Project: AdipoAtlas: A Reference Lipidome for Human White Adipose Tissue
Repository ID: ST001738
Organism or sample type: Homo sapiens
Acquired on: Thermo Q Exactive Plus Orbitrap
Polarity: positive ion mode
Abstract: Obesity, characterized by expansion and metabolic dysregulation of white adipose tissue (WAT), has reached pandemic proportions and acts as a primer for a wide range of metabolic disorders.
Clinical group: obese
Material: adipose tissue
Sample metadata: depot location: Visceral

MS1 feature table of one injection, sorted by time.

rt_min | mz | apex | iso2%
11.08 | 750.407 | 5.3e6 | -
11.08 | 752.404 | 2.6e6 | -
11.10 | 118.087 | 2.2e6 | -
11.14 | 226.951 | 3.0e6 | -
11.14 | 149.023 | 2.4e6 | -
11.15 | 100.076 | 4.7e6 | -
11.17 | 226.951 | 3.3e6 | -
11.18 | 158.027 | 2.3e7 | -
11.18 | 214.084 | 2.3e6 | -
11.21 | 100.076 | 4.7e6 | -
11.22 | 141.000 | 7.2e6 | -
11.28 | 214.084 | 2.7e6 | -
11.31 | 146.980 | 3.2e6 | -
11.31 | 159.011 | 2.0e6 | -
11.34 | 226.951 | 3.1e6 | -
11.34 | 214.085 | 2.4e6 | -
11.35 | 158.027 | 2.3e7 | -
11.36 | 149.023 | 2.3e6 | -
11.37 | 226.951 | 3.3e6 | -
11.41 | 214.084 | 2.3e6 | -
11.42 | 214.085 | 2.3e6 | -
11.42 | 149.023 | 2.2e6 | -
11.44 | 212.074 | 2.2e6 | -
11.48 | 141.000 | 7.6e6 | -
11.48 | 149.023 | 2.3e6 | -
11.51 | 100.076 | 5.1e6 | -
11.53 | 158.027 | 2.3e7 | -
11.53 | 144.982 | 8.7e6 | -
11.54 | 146.980 | 4.1e6 | -
11.55 | 103.132 | 1.0e7 | -
11.55 | 149.023 | 2.3e6 | -
11.55 | 214.084 | 2.2e6 | -
11.55 | 118.065 | 2.0e6 | -
11.56 | 158.027 | 2.2e7 | -
11.57 | 141.000 | 7.3e6 | -
11.60 | 103.132 | 1.0e7 | -
11.60 | 146.980 | 4.0e6 | -
11.60 | 214.084 | 2.1e6 | -
11.61 | 144.982 | 8.7e6 | -
11.64 | 146.980 | 3.9e6 | -
11.68 | 214.085 | 2.1e6 | -
11.70 | 149.023 | 2.2e6 | -
11.71 | 146.980 | 4.0e6 | -
11.72 | 141.000 | 7.5e6 | -
11.78 | 149.023 | 2.2e6 | -
11.79 | 158.027 | 2.5e7 | -
11.79 | 141.000 | 7.7e6 | -
11.79 | 103.956 | 2.0e6 | -
11.81 | 103.132 | 1.1e7 | -
11.82 | 214.095 | 2.1e6 | -
11.83 | 144.982 | 9.1e6 | -
11.83 | 100.076 | 4.5e6 | -
11.85 | 146.980 | 4.1e6 | -
11.87 | 226.951 | 3.2e6 | -
11.93 | 149.023 | 2.3e6 | -
11.94 | 144.982 | 8.7e6 | -
11.96 | 103.132 | 1.1e7 | -
11.96 | 214.084 | 2.2e6 | -
11.98 | 146.980 | 4.0e6 | -
12.01 | 226.951 | 3.1e6 | -
12.02 | 682.598 | 2.2e6 | -
12.03 | 158.027 | 2.4e7 | -
12.04 | 103.132 | 1.1e7 | -
12.04 | 103.956 | 2.1e6 | -
12.05 | 214.084 | 2.4e6 | -
12.05 | 149.023 | 2.3e6 | -
12.06 | 146.980 | 4.0e6 | -
12.06 | 226.951 | 3.2e6 | -
12.09 | 159.011 | 2.0e6 | -
12.10 | 158.027 | 2.5e7 | -
12.10 | 214.084 | 2.8e6 | -
12.12 | 199.189 | 2.0e6 | -
12.13 | 146.980 | 4.2e6 | -
12.13 | 215.088 | 2.3e6 | -
12.14 | 144.982 | 8.9e6 | -
12.15 | 103.956 | 2.1e6 | -
12.16 | 149.023 | 2.3e6 | -
12.19 | 214.084 | 2.3e6 | -
12.19 | 103.956 | 2.1e6 | -
12.20 | 226.951 | 3.2e6 | -
12.23 | 103.132 | 9.9e6 | -
12.26 | 158.027 | 2.4e7 | -
12.27 | 118.087 | 2.4e6 | -
12.28 | 215.089 | 2.5e6 | -
12.28 | 214.095 | 2.4e6 | -
12.29 | 226.951 | 3.3e6 | -
12.30 | 144.982 | 9.0e6 | -
12.30 | 100.076 | 4.9e6 | -
12.30 | 146.980 | 4.1e6 | -
12.32 | 214.084 | 2.3e6 | -
12.34 | 103.132 | 1.1e7 | -
12.35 | 146.980 | 4.4e6 | -
12.35 | 214.095 | 2.0e6 | -
12.36 | 252.045 | 2.0e6 | -
12.38 | 144.982 | 9.1e6 | -
12.39 | 226.951 | 3.2e6 | -
12.42 | 146.980 | 3.9e6 | -
12.44 | 214.084 | 2.5e6 | -
12.44 | 158.027 | 2.5e7 | -
12.50 | 146.980 | 4.1e6 | -
12.50 | 214.096 | 2.0e6 | -
12.54 | 214.095 | 2.2e6 | -
12.56 | 103.956 | 2.1e6 | -
12.57 | 158.027 | 2.5e7 | 5
12.57 | 214.084 | 2.5e6 | -
12.57 | 149.023 | 2.2e6 | -
12.58 | 226.951 | 3.2e6 | -
12.64 | 103.956 | 2.1e6 | -
12.64 | 159.011 | 2.3e6 | -
12.66 | 158.027 | 2.2e7 | -
12.68 | 149.023 | 2.3e6 | -
12.69 | 141.000 | 7.6e6 | -
12.70 | 226.951 | 3.2e6 | -
12.70 | 146.980 | 4.2e6 | -
12.72 | 214.095 | 2.0e6 | -
12.72 | 217.089 | 2.0e6 | -
12.75 | 100.076 | 4.8e6 | -
12.75 | 103.956 | 2.0e6 | -
12.76 | 141.000 | 7.4e6 | -
12.76 | 215.089 | 2.3e6 | -
12.80 | 159.011 | 2.0e6 | -
12.81 | 144.982 | 9.4e6 | -
12.83 | 146.980 | 4.4e6 | -
12.83 | 103.132 | 1.1e7 | -
12.85 | 141.000 | 7.7e6 | -
12.86 | 158.027 | 2.6e7 | -
12.86 | 103.131 | 1.1e7 | -
12.86 | 215.089 | 2.3e6 | -
12.90 | 158.027 | 2.6e7 | -
12.90 | 141.000 | 7.5e6 | -
12.90 | 236.072 | 3.4e6 | -
12.90 | 214.094 | 2.0e6 | -
12.92 | 144.982 | 9.3e6 | -
12.92 | 226.951 | 3.3e6 | -
12.94 | 214.084 | 2.6e6 | -
12.96 | 146.980 | 4.1e6 | -
12.97 | 158.027 | 2.4e7 | -
12.98 | 215.089 | 2.2e6 | -
12.99 | 103.132 | 1.1e7 | -
13.00 | 214.084 | 2.2e6 | -
13.01 | 141.000 | 7.5e6 | -
13.03 | 158.027 | 2.4e7 | -
13.03 | 103.956 | 2.2e6 | -
13.08 | 149.023 | 2.3e6 | -
13.09 | 158.027 | 2.4e7 | -
13.09 | 226.951 | 3.2e6 | -
13.09 | 214.084 | 2.4e6 | -
13.11 | 715.584 | 2.3e6 | 18
13.11 | 731.558 | 2.0e6 | 12
13.14 | 214.084 | 2.4e6 | -
13.15 | 158.027 | 2.4e7 | -
13.15 | 141.000 | 8.4e6 | -
13.15 | 214.095 | 2.2e6 | -
13.17 | 149.023 | 2.1e6 | -
13.21 | 141.000 | 7.3e6 | -
13.21 | 226.951 | 3.2e6 | -
13.23 | 146.980 | 4.7e6 | -
13.23 | 159.011 | 2.1e6 | -
13.24 | 141.000 | 7.5e6 | -
13.24 | 214.085 | 2.1e6 | -
13.25 | 103.956 | 2.3e6 | -
13.26 | 144.982 | 9.0e6 | -
13.27 | 149.023 | 2.1e6 | -
13.28 | 158.027 | 2.5e7 | -
13.28 | 141.000 | 7.9e6 | -
13.29 | 214.085 | 2.1e6 | -
13.30 | 214.084 | 2.4e6 | -
13.32 | 141.000 | 7.3e6 | -
13.32 | 149.023 | 2.2e6 | -
13.35 | 226.951 | 3.2e6 | -
13.36 | 144.982 | 9.4e6 | -
13.36 | 141.000 | 8.0e6 | -
13.38 | 103.132 | 1.1e7 | -
13.40 | 149.023 | 2.3e6 | -
13.41 | 214.095 | 2.4e6 | -
13.42 | 199.189 | 2.4e6 | -
13.44 | 214.095 | 2.0e6 | -
13.46 | 741.600 | 4.1e6 | -
13.46 | 736.645 | 3.6e6 | -
13.47 | 757.574 | 3.5e6 | -
13.47 | 146.980 | 4.2e6 | -
13.48 | 141.000 | 7.7e6 | -
13.50 | 103.132 | 1.0e7 | -
13.51 | 146.980 | 4.4e6 | -
13.51 | 159.011 | 2.0e6 | -
13.52 | 100.076 | 4.8e6 | -
13.52 | 226.951 | 3.1e6 | -
13.54 | 103.956 | 2.1e6 | -
13.57 | 214.085 | 2.2e6 | -
13.57 | 199.189 | 2.1e6 | -
13.59 | 141.000 | 7.8e6 | -
13.59 | 710.629 | 2.8e6 | 13
13.59 | 731.558 | 2.0e6 | 10
13.60 | 149.023 | 2.4e6 | -
13.61 | 103.956 | 2.2e6 | -
13.62 | 158.027 | 2.5e7 | -
13.63 | 144.982 | 9.3e6 | -
13.64 | 226.951 | 3.2e6 | -
13.66 | 141.000 | 7.8e6 | -
13.66 | 214.084 | 2.2e6 | -
13.71 | 146.980 | 4.0e6 | -
13.72 | 103.956 | 2.4e6 | -
13.73 | 214.095 | 2.4e6 | -
13.74 | 149.023 | 2.3e6 | -
13.76 | 118.087 | 2.4e6 | -
13.77 | 215.089 | 2.6e6 | -
13.78 | 214.084 | 2.3e6 | -
13.78 | 149.023 | 2.3e6 | -
13.81 | 100.076 | 4.7e6 | -
13.81 | 146.980 | 4.7e6 | -
13.85 | 158.027 | 2.6e7 | -
13.85 | 141.000 | 7.7e6 | -
13.86 | 146.980 | 4.3e6 | -
13.87 | 103.956 | 2.3e6 | -
13.88 | 100.076 | 4.8e6 | -
13.89 | 149.023 | 2.5e6 | -
13.89 | 118.087 | 2.2e6 | -
13.89 | 214.085 | 2.1e6 | -
13.93 | 146.980 | 4.3e6 | -
13.97 | 103.132 | 1.1e7 | -
13.98 | 118.087 | 2.4e6 | -
13.99 | 158.027 | 2.5e7 | -
13.99 | 141.000 | 8.2e6 | -
13.99 | 149.023 | 2.3e6 | -
14.01 | 212.074 | 2.2e6 | -
14.03 | 146.980 | 4.2e6 | -
14.03 | 226.951 | 3.2e6 | -
14.05 | 214.084 | 2.5e6 | -
14.06 | 103.956 | 2.2e6 | -
14.08 | 146.980 | 4.4e6 | -
14.10 | 215.089 | 2.6e6 | -
14.11 | 226.951 | 3.1e6 | -
14.11 | 214.095 | 2.1e6 | -
14.13 | 146.980 | 4.2e6 | -
14.16 | 144.982 | 9.9e6 | -
14.16 | 146.980 | 4.6e6 | -
14.21 | 141.000 | 7.9e6 | -
14.21 | 783.590 | 2.3e6 | -
14.22 | 767.616 | 2.6e6 | -
14.23 | 214.084 | 2.3e6 | -
14.23 | 100.076 | 5.1e6 | -
14.24 | 762.660 | 2.4e6 | 15
14.25 | 144.982 | 9.3e6 | -
14.25 | 149.023 | 2.4e6 | -
14.26 | 146.980 | 4.5e6 | -
14.29 | 809.605 | 2.4e6 | -
14.29 | 215.089 | 2.4e6 | -
14.30 | 144.982 | 9.3e6 | -
14.30 | 226.951 | 3.1e6 | -
14.30 | 141.000 | 7.9e6 | -
14.30 | 788.676 | 2.3e6 | -
14.30 | 103.956 | 2.2e6 | -
14.32 | 793.631 | 2.5e6 | -
14.35 | 146.980 | 4.3e6 | -
14.35 | 214.085 | 2.3e6 | -
14.36 | 141.000 | 7.9e6 | -
14.36 | 214.085 | 2.7e6 | -
14.37 | 103.132 | 1.1e7 | -
14.37 | 149.023 | 2.2e6 | -
14.38 | 226.951 | 3.1e6 | -
14.39 | 103.132 | 1.1e7 | -
14.39 | 144.982 | 9.4e6 | -
14.39 | 146.980 | 4.5e6 | -
14.42 | 158.027 | 2.6e7 | -
14.43 | 141.000 | 7.9e6 | -
14.45 | 146.980 | 4.3e6 | -
14.46 | 159.011 | 2.1e6 | -
14.47 | 214.084 | 2.4e6 | -
14.48 | 158.027 | 2.6e7 | -
14.48 | 103.956 | 2.3e6 | -
14.49 | 214.095 | 2.3e6 | -
14.52 | 149.023 | 2.5e6 | -
14.53 | 226.951 | 3.2e6 | -
14.55 | 146.980 | 4.2e6 | -
14.56 | 158.027 | 2.5e7 | -
14.56 | 144.982 | 9.3e6 | -
14.56 | 141.000 | 7.9e6 | -
14.56 | 226.951 | 3.1e6 | -
14.59 | 214.084 | 2.3e6 | -
14.59 | 159.011 | 2.2e6 | -
14.62 | 149.023 | 2.5e6 | -
14.62 | 103.956 | 2.2e6 | -
14.63 | 100.076 | 4.9e6 | -
14.63 | 226.951 | 3.2e6 | -
14.65 | 158.027 | 2.6e7 | -
14.65 | 103.132 | 1.1e7 | -
14.67 | 146.980 | 4.3e6 | -
14.67 | 215.089 | 2.8e6 | -
14.68 | 144.982 | 9.2e6 | -
14.68 | 214.085 | 2.5e6 | -
14.68 | 103.956 | 2.2e6 | -
14.69 | 158.027 | 2.5e7 | 5
14.70 | 214.095 | 2.0e6 | -
14.72 | 819.647 | 2.6e6 | 18
14.72 | 814.692 | 2.2e6 | -
14.73 | 158.027 | 2.6e7 | -
14.73 | 103.132 | 1.1e7 | -
14.73 | 835.621 | 2.4e6 | -
14.73 | 216.096 | 2.1e6 | -
14.74 | 226.951 | 3.2e6 | -
14.77 | 144.982 | 9.2e6 | -
14.77 | 100.076 | 5.0e6 | -
14.77 | 146.980 | 4.4e6 | -
14.77 | 103.956 | 2.5e6 | -
14.78 | 231.116 | 1.1e7 | -
14.79 | 158.027 | 2.4e7 | -
14.80 | 118.087 | 2.4e6 | -
14.80 | 214.084 | 2.3e6 | -
14.81 | 149.023 | 2.4e6 | -
14.83 | 226.951 | 3.1e6 | -
14.88 | 144.982 | 9.7e6 | -
14.88 | 214.084 | 2.5e6 | -
14.89 | 146.980 | 4.5e6 | -
14.92 | 733.574 | 3.1e6 | 10
14.94 | 717.600 | 4.5e6 | 14
14.95 | 712.645 | 5.8e6 | 13
14.96 | 226.951 | 2.9e6 | -
14.97 | 146.980 | 4.3e6 | -
14.98 | 214.084 | 2.5e6 | -
15.00 | 146.980 | 4.3e6 | -
15.02 | 158.027 | 2.4e7 | 5
15.03 | 141.000 | 8.1e6 | -
15.04 | 149.023 | 2.5e6 | -
15.04 | 214.095 | 2.3e6 | -
15.05 | 739.664 | 6.7e6 | -
15.05 | 146.980 | 4.2e6 | -
15.05 | 118.087 | 2.3e6 | -
15.06 | 743.616 | 9.3e6 | -
15.06 | 759.590 | 6.5e6 | 13
15.06 | 214.085 | 2.2e6 | -
15.06 | 159.011 | 2.0e6 | -
15.08 | 738.660 | 1.3e7 | -
15.08 | 744.619 | 4.6e6 | -
15.08 | 146.980 | 4.2e6 | -
15.10 | 158.027 | 2.5e7 | -
15.11 | 226.951 | 3.2e6 | -
15.11 | 149.023 | 2.5e6 | -
15.11 | 103.956 | 2.1e6 | -
15.14 | 159.011 | 2.3e6 | -
15.15 | 149.023 | 2.3e6 | -
15.16 | 214.084 | 2.5e6 | -
15.17 | 158.027 | 2.5e7 | -
15.18 | 216.085 | 1.8e7 | -
15.19 | 103.956 | 2.1e6 | -
15.19 | 146.980 | 4.2e6 | -
15.19 | 149.023 | 2.3e6 | -
15.24 | 158.027 | 2.5e7 | -
15.26 | 159.011 | 2.0e6 | -
15.32 | 144.982 | 9.6e6 | -
15.32 | 214.095 | 2.5e6 | -
15.34 | 158.027 | 2.5e7 | -
15.34 | 141.000 | 8.3e6 | -
15.36 | 149.023 | 2.4e6 | -
15.37 | 103.956 | 2.3e6 | -
15.38 | 144.982 | 8.4e6 | -
15.38 | 226.951 | 2.8e6 | -
15.40 | 146.980 | 4.6e6 | -
15.44 | 159.011 | 2.0e6 | -
15.45 | 214.085 | 2.7e6 | -
15.46 | 764.676 | 1.5e7 | -
15.46 | 226.951 | 3.0e6 | -
15.47 | 785.605 | 7.3e6 | 13
15.48 | 769.631 | 1.1e7 | 16
15.48 | 146.980 | 4.2e6 | -
15.49 | 765.679 | 8.0e6 | -
15.49 | 149.023 | 2.5e6 | -
15.51 | 214.084 | 2.1e6 | -
15.51 | 158.027 | 2.7e7 | 5
15.52 | 103.956 | 2.2e6 | -
15.53 | 214.095 | 2.2e6 | -
15.57 | 146.980 | 4.5e6 | -
15.57 | 214.084 | 2.1e6 | -
15.57 | 159.011 | 2.1e6 | -
15.61 | 214.084 | 2.6e6 | -
15.62 | 226.951 | 3.0e6 | -
15.63 | 144.982 | 9.4e6 | -
15.63 | 146.980 | 4.0e6 | -
15.65 | 159.011 | 2.6e6 | -
15.67 | 790.692 | 1.6e7 | 15
15.68 | 811.621 | 7.1e6 | -
15.69 | 226.951 | 2.7e6 | -
15.70 | 795.647 | 1.0e7 | -
15.72 | 226.951 | 3.0e6 | -
15.79 | 141.000 | 7.0e6 | -
15.81 | 159.011 | 2.1e6 | -
15.86 | 141.000 | 8.2e6 | -
15.87 | 146.980 | 4.2e6 | -
15.87 | 226.951 | 3.2e6 | -
15.91 | 100.076 | 5.3e6 | -
15.92 | 146.980 | 4.1e6 | -
15.94 | 226.951 | 3.2e6 | -
15.95 | 103.956 | 2.1e6 | -
15.96 | 158.027 | 2.7e7 | -
15.96 | 141.000 | 8.1e6 | -
15.96 | 149.023 | 2.4e6 | -
15.98 | 159.011 | 2.1e6 | -
15.99 | 103.132 | 1.0e7 | -
15.99 | 149.023 | 2.2e6 | -
16.01 | 146.980 | 4.2e6 | -
16.04 | 146.980 | 4.1e6 | -
